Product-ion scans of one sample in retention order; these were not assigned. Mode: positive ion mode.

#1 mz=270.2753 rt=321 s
# Strong
270.2775,187.0444,217.1210,191.1826,226.1756,212.9854
# Weak
198.9486,103.9051

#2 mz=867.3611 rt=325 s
# Strong
453.1683,454.1732,455.1697
# Weak
438.1961,228.9828,636.8976,790.7229,318.7665,809.4748,453.0431,688.7681,323.0520,444.6859,719.1346,632.0049,437.1970,740.3926,819.1296,660.4726,789.9060,825.7734,822.3226

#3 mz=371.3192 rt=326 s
# Strong
268.2597,134.9989,369.2874,171.0796,351.9821,350.0617
# Weak
323.0269

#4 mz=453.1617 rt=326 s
# Strong
453.1679
# Weak
237.7879,278.8950,202.2128,232.1804,343.2659,280.1377,340.2893,415.2492,338.8443,338.8736,357.3458,173.1398,358.3623,401.1439,171.2177,451.3547,138.0359,355.0658,357.8087,373.8067,426.8718

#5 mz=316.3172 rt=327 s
# Strong
316.3182
# Weak
118.9473,211.1682,289.0686,104.8772,241.1418,234.9880,245.0236

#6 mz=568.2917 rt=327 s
# Strong
437.1918,284.6998,565.2557,476.8854
# Weak
250.1878,294.9385,453.0942,362.9357,456.9193,430.9132,438.1943,551.0933,565.4544,438.2714,307.9372

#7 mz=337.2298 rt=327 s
# Strong
264.1467,315.6792,133.0956,242.1565,222.1886,273.2156,335.2198,165.8515,312.1952,275.0544,278.8534
# Weak
155.1074

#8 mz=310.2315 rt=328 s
# Strong
310.2359
# Weak
169.8067,214.1345,183.1348,208.8812,274.9622,308.0632,251.1585,279.1195,249.2288,260.7133,308.2344,283.1540,121.0798,121.0973,258.1328,143.0687,209.7969,285.1905,121.0425,281.0481,293.8358

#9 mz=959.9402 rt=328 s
# Strong
772.6179,372.7688,909.3145,418.8710,866.8334,854.7172,862.4326,352.9952,505.9486,545.3387,866.3998,339.2037,476.2515,479.8850,894.7355,790.6961,957.9421,890.6563,907.9706,135.0060,745.8897,835.6583

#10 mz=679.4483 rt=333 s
# Strong
135.0077,654.3652,675.5502,647.1506,660.3814,590.7773,636.8281,457.9156,580.8206,453.4039,637.2853,366.8403,474.9536,659.4969,503.3017,323.1633,503.6054,269.9785,639.3116,484.8199,569.4800,343.1924

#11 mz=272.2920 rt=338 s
# Strong
272.2953
# Weak
270.3202,125.1006,140.1414,122.8910,128.9474,208.1856,241.1914,230.2166,217.0715,244.2238,241.0060,179.8023,94.8931,225.9934

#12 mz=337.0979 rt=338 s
# Strong
335.1873,123.0455,135.0024,335.2333,335.2612,223.1867,335.1217,170.9081,171.1918,79.8921,131.0646,180.9650,332.9247
# Weak
239.0757,273.8741

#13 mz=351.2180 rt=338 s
# Strong
351.2184,251.0986,349.1431,349.1765,349.2360,267.1670,311.1238,197.9732,212.9276
# Weak
280.8913,306.9150,328.7129

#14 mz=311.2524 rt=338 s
# Strong
309.1296,268.9102,175.0333,231.1083,309.1744,130.9667,267.8994,311.2502,294.1668,196.1098,295.1610

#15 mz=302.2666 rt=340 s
# Strong
300.2871,300.1431,216.9219,298.9031,299.2163,263.0159,300.1155
# Weak
245.1421

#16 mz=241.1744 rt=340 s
# Strong
241.1766
# Weak
201.1782,111.0788,206.1143,205.1268,225.1232,223.2132,225.0546,221.1425,198.0345,217.9664,79.9525,207.2130,128.9698,223.1894

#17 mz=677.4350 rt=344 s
# Strong
503.3197,218.9522,628.7378,417.9062,459.1431,613.8802,607.3050,285.9607,617.0748,632.1059,634.8760,674.3301,474.9537,619.1629,638.8489,377.1197,536.8712,347.0377,125.0872,632.8217,364.2756,228.1587

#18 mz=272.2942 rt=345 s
# Strong
272.2957,254.2842
# Weak
100.9723,158.9631,270.3185,159.0584,211.0930,229.2179,215.1140,113.8840

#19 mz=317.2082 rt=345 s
# Strong
224.0585,225.2368,207.0383,299.0543,151.8601,96.0422,272.2000,277.2106,315.1843

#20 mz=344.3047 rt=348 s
# Strong
245.1453,318.1312,331.3287,207.9559,235.1438,240.0121,261.1504,156.0956,272.3020,341.2668,206.8982,113.0933,218.9168,316.9324,342.2676,301.0679

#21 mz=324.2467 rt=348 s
# Strong
322.1944,135.0754,285.2812,278.2058,249.0685,289.2244,194.0278,257.3020,252.0076,286.2838
# Weak
175.2202,228.0775

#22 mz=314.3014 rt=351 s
# Strong
296.2936,314.3031,249.0589,267.1245,297.2935,158.9631,179.8421,295.2291,214.9272,234.9056
# Weak
257.2029,179.1089

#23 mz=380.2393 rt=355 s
# Strong
380.2430,296.2561,323.1525,301.0990,317.1840,378.1948,267.1051
# Weak
306.9742,259.8943,378.2529,157.9585

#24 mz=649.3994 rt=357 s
# Strong
649.4051,318.9765,226.9507,600.7161,446.7915,603.4215,606.7555,605.2416,107.9692,328.9167,360.9101,476.9464,408.2955,461.0939,487.3120,511.1816,430.9236
# Weak
624.7614,337.1138,135.0036,498.8998,538.8557

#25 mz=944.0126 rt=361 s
# Strong
944.0013,902.3824,798.6054,270.9698,922.8061,318.1165,924.5118,528.7985,800.9807,458.1620,443.0631,334.8880
# Weak
371.1791,861.2451,874.8136,574.0668,645.2424,810.7719,684.8769,889.4198,925.4318,352.8974

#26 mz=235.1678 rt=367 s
# Strong
235.1700
# Weak
151.1278,222.8925,180.1120,123.0433,183.9032,135.0592,93.8992,193.0864,188.0231,233.0853,190.9930,155.9738,215.0296,211.7849

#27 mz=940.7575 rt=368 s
# Strong
773.2597,742.5289,839.6732,916.4884,334.9760,554.2286,558.7263,470.1600,898.9077,365.0472,323.1634,719.3439,804.1056,884.7206,602.8744,504.8166,722.7856,832.3189,657.3266,670.8770,938.4354,602.5617

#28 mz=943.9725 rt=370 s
# Strong
943.9851,226.9488,288.9233,490.7892,635.0264,514.7473,352.9016,842.6630,859.0049
# Weak
345.8781,831.9111,299.1957,691.0586,780.8991,846.5904,868.7739,494.8141,870.7754,350.8968,435.1648,652.7776,752.7868

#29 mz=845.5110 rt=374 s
# Strong
672.8115,732.3681,632.7966,158.9664,459.2199,320.9275,429.0172,806.7998,755.4541,797.9882,352.9354,430.9280,340.8736,371.1720,492.8726,776.8945,294.9319,645.4810,505.1833,474.8452,841.5831,711.1203

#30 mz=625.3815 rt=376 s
# Strong
625.3879
# Weak
167.9831,199.0976,523.3167,549.2727,253.1652,499.1709,274.9488,259.1152,271.1733,315.1738,510.8081,154.1917,274.1507,415.8863,442.8834,336.2555,553.2961,518.7510,234.2686,326.9019,294.9352

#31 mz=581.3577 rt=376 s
# Strong
581.3646
# Weak
579.1284,200.0902,312.8954,273.1301,226.9558,561.4955,155.0677,428.9303,341.2483,156.0781,453.8784,347.1709,443.1641,310.9130,488.8861,316.7658,546.2682,579.3439,204.9817,396.7473,410.7879

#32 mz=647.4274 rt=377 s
# Strong
337.2343,286.8497,444.8667,270.9767,535.7830,256.8934,384.8578,226.9517,586.3350,366.1353,644.3989,362.9281,606.0447
# Weak
287.0790

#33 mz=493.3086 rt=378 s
# Strong
493.3091,419.3354,452.2138
# Weak
288.9233,491.7465,376.8647,271.1505,288.9470,155.0654,215.0908,357.9106,375.0856,425.0319,244.1212,449.7835,307.8710,491.0979,143.0568,421.2245,422.6595,297.0548

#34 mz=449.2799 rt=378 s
# Strong
449.2859
# Weak
226.9481,321.2057,418.1991,314.8914,204.8279,332.9537,127.0425,244.9366,447.3598,297.1303,445.2743,427.1394,279.3157,442.1677

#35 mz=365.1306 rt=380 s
# Strong
365.1354,226.9595,158.9657
# Weak
90.9791,363.1715,293.1571,252.9658,279.2291,363.2701,326.1648,362.2839,349.3028,363.2552,270.8621,362.7981,347.1562,311.8156,236.1978

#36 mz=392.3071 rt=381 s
# Strong
301.7620,95.0597,226.9485,292.3123,149.0210,116.8532,347.2151,320.8985,390.3036,227.1224,389.2859,324.9040,347.1854,371.1560,390.2722,286.8663
# Weak
353.1928,135.0035

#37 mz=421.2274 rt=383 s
# Strong
421.2332
# Weak
419.1799,419.3391,354.2973,209.1399,216.9335,419.2761,215.2278,220.9355,218.9284,231.2836,407.2457,295.1812,321.1483,350.8965,179.0769,226.9530,352.9014,138.9822,146.9028,350.9785,353.2379

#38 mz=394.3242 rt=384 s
# Strong
394.3256,392.3142
# Weak
127.8423,372.9492,273.9069,379.2715,169.1977,184.9816,390.1429,392.0912,128.1035,173.9500,254.0495,210.0015,348.9384,353.1820,206.1116,267.2189,356.9171,270.9669,163.0441,357.2556

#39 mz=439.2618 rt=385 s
# Strong
439.2651,437.2289,226.9487,396.1530,302.1977,437.1532,401.1918,372.1655,399.1613
# Weak
368.8250,326.0497

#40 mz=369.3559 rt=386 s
# Strong
209.1574,161.1311,203.1111,352.3112,367.1340,238.0766,257.2350,149.9386,336.2995,335.3002,329.0107
# Weak
237.1164

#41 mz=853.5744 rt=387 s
# Strong
853.5847,354.8111,789.8960,320.3609,729.0003,777.2329,422.8683,802.7855,457.4601,513.0555,569.1619,716.8478,469.9787,579.0521,461.1839,516.3652,702.8649,765.5364,809.0117,424.1256,770.8209,620.8032

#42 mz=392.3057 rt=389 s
# Strong
390.3002,311.2079,353.2868,374.2611,349.0909,354.1440,366.7869,349.1801,187.0745,373.1261,261.1214,265.7050,327.2116,351.1856,293.1810,311.1834,278.1659,365.2448,389.2864,325.1687,250.7485,321.9301

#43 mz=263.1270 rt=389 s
# Strong
263.1253,174.0419,235.0857,261.1279

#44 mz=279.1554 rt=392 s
# Strong
149.0237
# Weak
205.0983,232.9238,223.0929,150.0285,277.1507,277.1825,121.0270,213.9128,277.2236,153.0543,175.1225,263.2415,277.1043,151.8183,205.2636

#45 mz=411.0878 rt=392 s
# Strong
411.0938,301.1395,276.9453,227.2423,317.2155
# Weak
399.2602,408.2581,409.2158,273.1956,369.2298

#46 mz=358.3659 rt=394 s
# Strong
358.3648,331.2633,300.1603,338.8737,298.8480,130.0753,254.9798,315.7430,288.9198,319.1720,272.7651,91.8774,247.1780,262.9223,301.1385,340.3628,269.1255,192.9812,232.9575,332.3038
# Weak
348.9272,333.2877

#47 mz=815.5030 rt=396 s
# Strong
815.5104,729.4182
# Weak
158.9708,359.8412,795.0787,238.9896,578.8990,244.1306,744.8683,219.1614,226.9549,452.9041,706.2037,740.2963,586.3210,156.0807,406.9651,723.9473,420.1960,220.9417,453.6838,777.4883

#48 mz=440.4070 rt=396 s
# Strong
440.4069,438.2677,437.2766
# Weak
285.9574,317.2516,437.7762,371.1567,256.0872,381.3483,300.3019,340.3153,156.1006,283.2613,347.1749,398.2198,351.1281,284.2637,351.3743,355.2237,314.3337

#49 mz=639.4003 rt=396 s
# Strong
639.4053,199.0978,374.9046,200.1044
# Weak
243.1210,299.1855,569.0528,234.9913,422.8806,578.7697,553.3107,227.1288,391.2053,508.1446,637.2302,547.3484,628.2938,343.3548,370.2792,517.8633,529.2206,371.3638

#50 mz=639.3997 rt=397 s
# Strong
639.4060,553.2926
# Weak
551.5847,554.2851,259.1059,266.0947,595.3311,107.9673,391.1965,384.2182,395.0174,364.9523,380.4512,170.0896,304.1460,637.1501,287.1535,513.2542,414.8484,588.7325,534.2048,430.9076

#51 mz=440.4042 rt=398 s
# Strong
440.4091,278.3123,438.1929,329.2167,327.2335,280.1714,398.1167,406.2269,399.2493,155.0679,396.2089
# Weak
226.9490,433.8707,315.1954,371.1722

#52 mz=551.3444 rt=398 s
# Strong
364.3329,414.8606,459.8175,127.0351,287.1374,449.5138,526.9843,287.9669,549.3500,327.8999,521.8387,336.9241,188.0696,171.0589,479.2926,319.1368,490.2298,543.2728,431.8459,505.0182,416.8574,199.0923

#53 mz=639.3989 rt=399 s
# Strong
554.3012,199.0938,553.2861,271.2064,420.8613,567.3024,349.1693,376.2160,408.6653,360.3095,637.2656,171.0618,173.0222,310.3101,636.4218,394.3096,301.1752,554.3975,184.1058,287.1602,420.3430,636.5121

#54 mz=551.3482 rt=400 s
# Strong
551.3525
# Weak
127.0380,465.2574,214.1170,244.8306,311.9211,199.0975,289.1737,188.1786,260.1158,171.0642,200.1015,140.9578,215.0791,218.0813,217.0890,156.0747,305.1880,390.9297,534.8209,186.0904,400.3712

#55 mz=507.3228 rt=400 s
# Strong
507.3278
# Weak
421.2112,252.1562,80.0327,435.2271,243.9470,420.8815,421.2213,216.9336,484.3817,303.8959,465.1544,421.2340,451.2747,498.6644,235.1254,408.7818,422.2054,499.1445,487.3561,430.9072,377.6957

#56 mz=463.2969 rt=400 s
# Strong
463.3021
# Weak
276.8928,268.9689,127.0380,393.2272,377.2008,440.1528,226.9578,329.1442,264.0175,339.1707,135.0569,280.1912,337.1723,361.8372,245.1328,270.9871,186.0904,289.1331,172.1044,271.7997,174.0682

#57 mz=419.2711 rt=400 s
# Strong
200.9640,195.0521,244.9178,352.8904,374.3189,293.1300,417.1944,262.7707,417.3408,375.0355,381.0062,293.2151,364.1009
# Weak
383.6836,113.8448

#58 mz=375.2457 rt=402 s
# Strong
375.2488
# Weak
246.2275,260.8511,238.9092,309.3391,373.3834,335.2050,319.8299,329.2196,323.0627,265.2086

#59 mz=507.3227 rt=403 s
# Strong
507.3297
# Weak
155.0694,159.0433,362.9241,274.8925,150.8195,200.9524,382.1876,194.9574,469.7969,505.3303,504.3331,425.1463,435.2307,333.0513,280.0709,421.1995,184.9864,504.1052,425.0765,503.3592,404.9274

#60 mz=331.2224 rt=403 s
# Strong
331.2184,212.9592,212.1961,271.1698,308.9367,95.0171,306.9599,288.1386

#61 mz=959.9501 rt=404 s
# Strong
959.9504,758.6630,911.8907,430.9031,893.2179,760.8463
# Weak
609.7596,166.1670,957.6154,672.7339,917.9770,911.3439,917.2716,879.3947,339.0424,621.6712,732.4164,276.9292,866.3059,464.8454,892.9800,564.9012

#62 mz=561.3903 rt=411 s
# Strong
448.5308,492.8593,319.1863,347.1933,559.4932,288.9228,558.8626,243.0371,258.8815,354.9010,399.3842
# Weak
218.9139

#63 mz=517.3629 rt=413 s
# Strong
517.3679
# Weak
288.9164,109.0909,264.9367,202.9948,473.8264,481.1850,499.7938,283.0769,405.2924,405.7773,496.7861,403.1916,291.0380

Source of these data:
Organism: Homo sapiens
Instrument: maXis
Preparation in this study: Skin swabs extracted in 50% ethanol, analysed by LC-MS/MS on a Bruker maXis qTOF.
This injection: time: day 1; material: facial skin swab
Project: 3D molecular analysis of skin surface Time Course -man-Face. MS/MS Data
